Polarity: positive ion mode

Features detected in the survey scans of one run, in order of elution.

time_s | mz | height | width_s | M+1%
348 | 397.109 | 4.3e1 | 3 | -
348 | 128.054 | 4.2e1 | 3 | -
349 | 111.018 | 1.9e2 | 3 | -
349 | 111.520 | 3.6e1 | 5 | -
350 | 161.097 | 1.0e2 | 3 | -
350 | 241.199 | 8.1e1 | 3 | 36
350 | 515.138 | 6.5e1 | 3 | -
350 | 186.978 | 8.7e1 | 8 | -
350 | 679.266 | 8.1e1 | 4 | 38
350 | 147.935 | 7.2e1 | 20 | -
350 | 211.169 | 4.7e1 | 3 | -
351 | 459.223 | 1.0e2 | 3 | -
351 | 585.269 | 9.2e1 | 5 | -
352 | 828.210 | 1.4e2 | 7 | 60
352 | 792.227 | 1.3e2 | 5 | 78
352 | 861.193 | 7.7e1 | 5 | -
352 | 737.712 | 1.7e2 | 3 | -
352 | 838.242 | 1.5e2 | 5 | 47
352 | 398.608 | 1.5e2 | 4 | 35
352 | 395.106 | 1.1e2 | 5 | -
352 | 826.217 | 9.2e1 | 5 | 78
352 | 840.224 | 9.1e1 | 5 | -
352 | 761.273 | 9.1e1 | 4 | -
352 | 791.233 | 7.9e1 | 3 | -
352 | 842.219 | 7.8e1 | 4 | -
352 | 789.239 | 7.7e1 | 5 | -
352 | 771.267 | 7.3e1 | 6 | -
352 | 858.200 | 6.9e1 | 5 | 59
352 | 663.272 | 6.0e1 | 9 | 37
352 | 860.179 | 5.0e1 | 4 | -
352 | 827.714 | 5.0e1 | 3 | 59
353 | 1131.918 | 1.9e2 | 3 | -
353 | 732.280 | 1.9e2 | 5 | 59
353 | 1133.416 | 1.6e2 | 2 | -
353 | 1474.629 | 1.5e2 | 3 | 38
353 | 770.285 | 1.4e2 | 4 | 52
353 | 762.761 | 1.3e2 | 5 | -
353 | 702.270 | 1.2e2 | 3 | -
353 | 864.190 | 1.2e2 | 4 | 43
353 | 1525.539 | 1.1e2 | 4 | 89
353 | 1526.532 | 1.1e2 | 5 | -
353 | 753.303 | 9.8e1 | 8 | -
353 | 718.262 | 9.4e1 | 4 | 62
353 | 863.190 | 9.0e1 | 5 | -
353 | 647.272 | 8.7e1 | 5 | 43
353 | 1469.599 | 7.6e1 | 2 | 97
353 | 716.262 | 7.3e1 | 3 | 62
353 | 836.230 | 6.8e1 | 5 | -
353 | 1524.526 | 6.5e1 | 3 | -
353 | 844.202 | 6.5e1 | 4 | -
353 | 769.758 | 6.4e1 | 3 | 77
353 | 761.762 | 6.3e1 | 2 | -
353 | 1501.573 | 6.1e1 | 2 | -
353 | 1496.591 | 5.9e1 | 3 | -
353 | 760.771 | 5.5e1 | 4 | -
353 | 824.222 | 5.0e1 | 6 | -
353 | 724.305 | 4.6e1 | 2 | -
353 | 790.731 | 4.5e1 | 3 | 80
353 | 597.172 | 4.4e1 | 4 | -
353 | 879.212 | 4.3e1 | 5 | -
353 | 806.241 | 4.1e1 | 6 | -
353 | 393.610 | 4.1e1 | 4 | -
353 | 161.025 | 3.6e1 | 3 | -
353 | 742.311 | 1.1e2 | 5 | 70
353 | 756.290 | 1.0e2 | 7 | 49
353 | 790.241 | 1.0e2 | 6 | -
353 | 722.291 | 1.0e2 | 5 | -
353 | 862.193 | 9.5e1 | 4 | -
353 | 720.272 | 9.0e1 | 8 | -
353 | 849.238 | 7.3e1 | 4 | 56
353 | 750.756 | 7.2e1 | 3 | 50
353 | 772.269 | 6.2e1 | 7 | -
353 | 393.114 | 5.8e1 | 5 | -
353 | 767.764 | 5.0e1 | 3 | -
353 | 730.271 | 4.8e1 | 5 | -
353 | 825.209 | 4.4e1 | 4 | -
353 | 542.250 | 3.8e1 | 5 | -
354 | 749.262 | 1.9e2 | 4 | 72
354 | 702.263 | 8.6e1 | 6 | -
354 | 631.276 | 7.2e1 | 7 | 55
354 | 1497.544 | 5.8e1 | 5 | -
354 | 835.235 | 5.0e1 | 5 | -
354 | 1478.634 | 4.5e1 | 4 | -
354 | 704.282 | 1.9e2 | 4 | 62
354 | 381.605 | 1.2e2 | 4 | 57
354 | 748.272 | 1.0e2 | 5 | -
354 | 720.284 | 1.0e2 | 4 | -
354 | 728.283 | 9.4e1 | 5 | -
354 | 709.295 | 8.9e1 | 5 | -
354 | 500.237 | 8.1e1 | 5 | -
354 | 721.275 | 6.8e1 | 4 | -
355 | 676.287 | 1.9e2 | 5 | 43
355 | 514.255 | 1.9e2 | 4 | 34
355 | 500.241 | 8.7e1 | 6 | -
355 | 140.951 | 7.2e1 | 5 | -
355 | 617.259 | 3.7e1 | 9 | -
355 | 676.291 | 1.9e2 | 5 | 43
355 | 744.259 | 5.0e1 | 2 | -
356 | 178.990 | 4.2e1 | 4 | -
357 | 186.981 | 6.1e1 | 5 | -
358 | 534.042 | 1.1e2 | 4 | -
358 | 547.055 | 6.1e1 | 5 | 41
358 | 536.038 | 4.4e1 | 3 | -
358 | 337.106 | 1.9e2 | 3 | -
358 | 545.060 | 1.2e2 | 4 | -
358 | 488.130 | 7.0e1 | 3 | -
359 | 693.267 | 4.3e1 | 4 | -
360 | 633.258 | 6.3e1 | 7 | -
360 | 149.933 | 7.4e1 | 63 | -
360 | 141.959 | 7.3e1 | 32 | -
361 | 140.995 | 9.9e1 | 4 | -
362 | 147.936 | 8.5e1 | 9 | -
362 | 186.980 | 7.4e1 | 3 | -
363 | 663.262 | 4.6e1 | 9 | -
365 | 734.294 | 4.1e1 | 6 | -
365 | 543.208 | 1.4e2 | 3 | -
365 | 599.134 | 4.4e1 | 4 | -
366 | 141.962 | 8.0e1 | 6 | -
366 | 519.187 | 3.6e1 | 4 | -
367 | 750.311 | 3.8e1 | 5 | -
368 | 142.991 | 4.9e1 | 18 | -
368 | 575.179 | 3.7e1 | 4 | -
369 | 177.054 | 4.5e1 | 5 | -
369 | 154.967 | 8.3e1 | 175 | -
370 | 128.953 | 3.8e1 | 18 | -
371 | 178.992 | 6.0e1 | 73 | -
371 | 691.309 | 4.7e1 | 5 | -
371 | 186.980 | 7.3e1 | 8 | -
373 | 403.619 | 5.8e1 | 5 | 58
374 | 748.314 | 8.0e1 | 4 | -
374 | 558.284 | 7.5e1 | 4 | -
374 | 749.314 | 7.0e1 | 4 | -
374 | 207.065 | 6.2e1 | 8 | -
374 | 663.266 | 4.4e1 | 7 | -
374 | 660.295 | 1.4e2 | 4 | -
374 | 100.958 | 3.8e1 | 12 | -
375 | 343.273 | 4.6e1 | 3 | -
375 | 630.280 | 3.9e1 | 4 | -
375 | 599.133 | 1.1e2 | 6 | -
376 | 133.976 | 6.6e1 | 46 | -
376 | 617.299 | 6.0e1 | 3 | -
376 | 601.132 | 5.7e1 | 5 | -
377 | 677.283 | 1.5e2 | 4 | -
377 | 679.290 | 7.2e1 | 4 | -
378 | 661.287 | 8.7e1 | 6 | -
378 | 678.278 | 5.7e1 | 6 | -
379 | 399.041 | 1.1e2 | 4 | -
379 | 525.195 | 9.7e1 | 3 | 37
379 | 179.106 | 6.4e1 | 4 | -
379 | 231.978 | 4.9e1 | 4 | -
379 | 163.113 | 3.7e1 | 5 | -
379 | 689.293 | 8.9e1 | 3 | -
379 | 712.282 | 8.3e1 | 3 | -
379 | 373.610 | 7.8e1 | 3 | -
379 | 161.096 | 4.9e1 | 3 | -
379 | 297.077 | 3.8e1 | 5 | -
380 | 688.292 | 1.1e2 | 5 | -
380 | 177.055 | 8.6e1 | 12 | -
380 | 191.142 | 6.5e1 | 3 | -
380 | 498.264 | 5.9e1 | 2 | -
380 | 408.990 | 5.8e1 | 3 | -
380 | 735.291 | 8.3e1 | 5 | -
381 | 694.280 | 1.1e2 | 3 | -
381 | 725.273 | 6.2e1 | 3 | -
381 | 146.066 | 3.6e1 | 12 | -
382 | 140.992 | 9.9e1 | 5 | -
382 | 269.134 | 4.7e1 | 5 | -
383 | 114.958 | 4.6e1 | 29 | -
383 | 140.953 | 1.0e2 | 62 | -
384 | 735.300 | 1.2e2 | 5 | 70
384 | 390.984 | 3.7e1 | 4 | -
384 | 601.145 | 1.8e2 | 4 | 33
384 | 211.170 | 6.8e1 | 3 | -
384 | 297.083 | 3.7e1 | 6 | -
388 | 750.324 | 1.2e2 | 4 | -
388 | 178.991 | 5.1e1 | 11 | -
388 | 100.961 | 4.6e1 | 14 | -
388 | 128.954 | 4.2e1 | 14 | -
388 | 140.996 | 8.8e1 | 26 | -
389 | 137.965 | 7.1e1 | 24 | -
390 | 139.988 | 7.9e1 | 74 | -
390 | 141.957 | 5.1e1 | 4 | -
391 | 125.966 | 6.8e1 | 43 | -
391 | 142.991 | 4.4e1 | 10 | -
393 | 139.990 | 6.7e1 | 3 | -
397 | 505.200 | 4.3e1 | 4 | -
397 | 219.173 | 6.8e1 | 4 | -
398 | 663.268 | 1.5e2 | 4 | -
399 | 422.173 | 6.1e1 | 4 | -
399 | 159.119 | 3.7e1 | 3 | -
399 | 647.274 | 1.1e2 | 4 | -
400 | 149.024 | 4.9e1 | 7 | -
400 | 206.066 | 8.1e1 | 3 | -
400 | 644.297 | 5.7e1 | 4 | -
401 | 181.122 | 4.3e1 | 3 | -
403 | 138.980 | 1.3e2 | 102 | -
403 | 186.978 | 8.4e1 | 9 | -
403 | 141.984 | 3.8e1 | 5 | -
405 | 498.259 | 1.3e2 | 4 | 29
405 | 187.926 | 4.1e1 | 4 | -
